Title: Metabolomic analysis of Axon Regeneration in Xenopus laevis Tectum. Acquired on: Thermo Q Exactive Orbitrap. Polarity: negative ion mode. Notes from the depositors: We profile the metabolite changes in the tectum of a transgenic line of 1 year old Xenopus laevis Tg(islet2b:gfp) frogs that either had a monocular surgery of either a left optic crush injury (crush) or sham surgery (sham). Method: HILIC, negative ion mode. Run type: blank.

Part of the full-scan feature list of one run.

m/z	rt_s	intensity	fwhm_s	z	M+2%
258.9849	173	1.3e4	147	-	-
167.8361	173	1.3e4	55	-	-
312.9733	173	8.9e3	115	-	-
362.9701	173	7.3e3	92	-	-
187.8938	173	5.9e3	60	-	-
484.2646	173	5.8e3	47	-	-
296.9818	173	4.7e3	90	-	-
197.8004	173	4.4e3	41	-	-
181.8603	173	3.8e3	31	-	-
230.9861	173	3.4e3	45	-	-
190.9968	173	3.3e3	126	-	-
485.2680	173	3.1e3	34	-	-
261.1440	173	2.9e3	26	-	-
87.7210	173	2.0e3	41	-	-
423.2331	173	1.7e3	17	-	-
112.9960	179	3.2e3	29	-	-
260.1407	181	2.0e4	43	-	-
224.9826	181	6.5e3	78	-	-
172.1090	181	6.0e3	11	-	-
413.6504	181	3.8e3	60	-	-
326.1880	181	3.0e3	16	-	-
140.9119	181	2.7e3	24	-	-
112.9969	181	2.5e3	16	-	-
197.8350	181	2.3e3	17	-	-
112.9719	181	2.0e3	85	-	-
218.9860	181	1.9e3	30	-	-
227.1301	181	1.9e3	23	-	-
167.9004	181	1.8e3	34	-	-
232.1091	184	1.7e4	47	-	-
352.0731	184	1.6e4	77	-	-
84.9894	184	8.0e3	25	-	-
159.9936	184	7.6e3	105	-	-
172.0644	184	7.1e3	11	-	-
339.2003	184	7.0e3	62	-	-
163.9849	184	3.5e3	142	-	-
506.7081	184	3.2e3	59	-	-
118.9914	184	3.2e3	57	-	-
130.9290	184	2.1e3	32	-	-
156.8720	184	1.9e3	14	-	-
293.1797	184	1.3e3	20	-	-
186.0014	186	2.2e4	12	-	-
214.8797	186	1.8e4	12	-	-
132.8689	186	1.8e4	10	-	-
132.8694	186	1.8e4	12	-	-
201.1223	186	1.7e4	12	-	-
126.8800	186	9.3e3	10	-	-
318.0875	186	8.9e3	45	-	-
222.8297	186	8.7e3	14	-	-
216.8768	186	8.5e3	12	-	-
159.8780	186	7.8e3	19	-	-
287.0785	186	7.7e3	16	-	-
172.0945	186	7.5e3	18	-	-
172.0274	186	7.4e3	23	-	-
197.8893	186	5.9e3	10	-	-
207.9182	186	5.6e3	10	-	-
236.0807	186	5.5e3	14	-	-
161.8751	186	4.9e3	16	-	-
159.8592	186	4.7e3	10	-	-
131.0354	186	4.6e3	16	-	-
144.0558	186	4.0e3	30	-	-
132.8723	186	3.7e3	18	-	-
212.8344	186	3.0e3	16	-	-
161.8645	186	2.9e3	41	-	-
408.1795	186	2.8e3	49	-	-
105.9593	188	2.2e4	23	-	-
195.8058	188	2.0e4	41	-	-
105.0182	188	1.8e4	7	-	-
199.7996	188	9.8e3	23	-	-
135.0038	188	8.0e3	14	-	-
172.1471	188	7.3e3	16	-	-
275.8244	188	6.7e3	9	-	-
337.0816	188	5.2e3	18	-	-
209.0040	188	4.3e3	118	-	-
136.8647	188	3.2e3	18	-	-
234.7614	188	3.2e3	14	-	-
315.1161	188	2.6e3	67	-	-
159.8860	188	2.2e3	53	-	-
170.0714	188	1.9e3	30	-	-
314.7292	191	1.0e4	12	-	-
158.8700	191	7.0e3	45	-	-
160.8672	191	3.9e3	60	-	-
233.8274	191	3.4e3	37	-	-
179.9801	191	2.3e3	14	-	-
471.7101	195	5.3e3	41	-	-
112.9524	195	3.6e3	103	-	-
129.0547	195	2.8e3	32	-	-
113.0011	195	2.3e3	16	-	-
142.8958	198	2.2e4	11	-	-
294.9825	198	2.0e4	120	-	-
224.8034	198	1.8e4	16	-	-
114.9887	198	1.2e4	141	-	-
182.9880	198	1.1e4	118	-	-
265.1482	198	9.4e3	86	-	-
180.9888	198	8.2e3	62	-	-
226.9783	198	4.5e3	110	-	-
504.7114	198	3.3e3	66	-	-
415.6475	198	2.9e3	50	-	-
91.8756	198	2.4e3	40	-	-
228.9940	200	2.0e4	122	-	-
195.8151	200	1.8e4	30	-	-
